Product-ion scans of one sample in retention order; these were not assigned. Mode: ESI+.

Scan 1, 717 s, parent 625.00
(100.076 3.7)
(201.047 6.7)
(210.149 100.0)
(211.152 13.6)
(228.160 34.7)
(229.162 4.3)
(279.094 6.5)
(310.310 5.1)
(427.338 5.0)
(455.310 7.5)
(554.371 9.6)
(554.872 4.8)
(555.364 24.0)
(556.366 7.1)
(577.346 15.5)
(578.349 4.7)
(603.443 6.7)
(617.359 7.5)

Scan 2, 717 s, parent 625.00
(201.047 6.9)
(210.149 100.0)
(211.152 13.2)
(228.160 32.6)
(229.163 4.5)
(279.094 7.5)
(310.311 5.1)
(427.339 6.5)
(455.312 7.2)
(554.371 7.8)
(555.365 23.1)
(556.368 6.6)
(559.419 6.3)
(577.347 30.7)
(578.349 9.7)
(603.444 11.0)
(617.360 13.9)
(618.364 6.0)

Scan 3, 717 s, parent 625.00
(201.047 6.3)
(210.149 100.0)
(211.152 13.3)
(228.160 32.8)
(279.094 6.9)
(427.338 9.5)
(455.310 7.3)
(471.365 6.6)
(515.392 6.5)
(554.371 7.7)
(555.365 22.7)
(556.367 6.6)
(559.419 10.7)
(577.347 60.1)
(578.349 18.5)
(603.444 16.7)
(617.361 22.3)
(618.364 8.6)

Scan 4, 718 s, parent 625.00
(201.047 8.8)
(210.149 100.0)
(211.152 13.2)
(228.160 26.7)
(279.094 8.4)
(383.314 9.5)
(427.339 13.2)
(471.365 10.7)
(515.392 11.3)
(523.360 7.5)
(555.365 19.7)
(559.418 14.8)
(577.346 94.9)
(578.350 29.9)
(593.321 8.6)
(603.444 19.3)
(617.361 27.4)
(618.365 10.6)

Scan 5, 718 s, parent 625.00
(210.149 69.3)
(211.152 9.1)
(228.160 17.3)
(383.314 10.1)
(427.340 14.3)
(471.366 12.8)
(504.345 5.9)
(515.392 13.5)
(523.361 5.9)
(555.365 12.6)
(559.419 15.4)
(577.347 100.0)
(578.350 30.0)
(579.352 6.4)
(593.321 9.0)
(603.444 15.4)
(617.360 21.6)
(618.365 8.8)

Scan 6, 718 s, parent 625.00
(210.149 54.0)
(211.152 7.3)
(228.160 11.0)
(383.314 10.9)
(427.339 16.5)
(471.366 15.8)
(504.345 8.9)
(515.392 15.8)
(523.361 5.6)
(555.365 8.3)
(559.418 15.9)
(577.346 100.0)
(578.350 30.6)
(579.352 6.0)
(593.320 10.4)
(603.444 11.6)
(617.360 16.1)
(618.364 6.5)

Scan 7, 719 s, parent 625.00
(210.149 44.1)
(211.152 5.5)
(228.160 8.2)
(383.314 11.6)
(427.339 19.7)
(471.366 21.3)
(472.369 5.3)
(504.345 11.2)
(515.392 18.9)
(523.360 5.6)
(555.365 6.0)
(559.418 14.8)
(577.346 100.0)
(578.350 30.5)
(579.353 6.1)
(593.320 10.3)
(603.444 8.8)
(617.360 11.4)

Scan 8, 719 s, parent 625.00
(210.149 40.6)
(228.160 6.6)
(383.313 12.4)
(427.340 27.1)
(428.344 6.7)
(471.366 28.7)
(472.369 7.1)
(504.345 15.5)
(515.392 23.3)
(516.396 6.0)
(523.361 6.9)
(559.419 15.1)
(577.346 100.0)
(578.350 30.8)
(579.352 6.3)
(593.320 11.6)
(603.444 6.2)
(617.360 8.4)

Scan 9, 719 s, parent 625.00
(201.047 7.3)
(210.149 40.2)
(228.160 6.9)
(279.094 7.8)
(383.313 13.7)
(427.340 37.8)
(428.343 8.1)
(471.366 40.2)
(472.369 10.1)
(504.345 20.6)
(505.347 6.8)
(515.392 29.6)
(516.396 7.6)
(523.360 8.3)
(559.419 16.4)
(577.346 100.0)
(578.350 30.2)
(593.321 11.1)

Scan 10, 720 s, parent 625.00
(201.047 10.2)
(210.150 43.2)
(279.094 9.5)
(383.314 15.4)
(427.340 53.4)
(428.343 11.5)
(471.366 58.8)
(472.370 14.6)
(504.346 25.8)
(505.347 8.7)
(515.392 35.6)
(516.396 9.7)
(523.360 10.6)
(559.419 17.0)
(577.347 100.0)
(578.350 30.4)
(593.322 10.8)
(605.405 9.0)

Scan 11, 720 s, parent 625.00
(201.047 22.9)
(210.149 45.4)
(279.094 21.1)
(383.314 20.8)
(427.339 75.7)
(428.343 17.0)
(453.241 14.2)
(471.366 83.4)
(472.370 22.3)
(504.345 32.8)
(515.392 49.0)
(516.395 12.2)
(523.360 13.6)
(559.419 19.0)
(577.347 100.0)
(578.350 31.0)
(605.405 17.3)
(619.377 22.5)

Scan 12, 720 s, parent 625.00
(100.076 11.6)
(201.047 23.5)
(210.149 22.0)
(211.113 13.4)
(279.094 25.7)
(284.296 19.7)
(341.305 10.6)
(427.339 40.0)
(443.334 10.4)
(453.240 13.7)
(471.366 40.9)
(515.392 20.8)
(577.349 23.3)
(605.405 27.1)
(605.906 13.3)
(619.377 100.0)
(620.381 41.7)
(621.385 13.7)

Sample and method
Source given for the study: cover crops
Sample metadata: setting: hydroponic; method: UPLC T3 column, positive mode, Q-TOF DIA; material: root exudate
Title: CoverCrop RootExudates LCMS/MS DIA
Tags: cover crops, root exudates
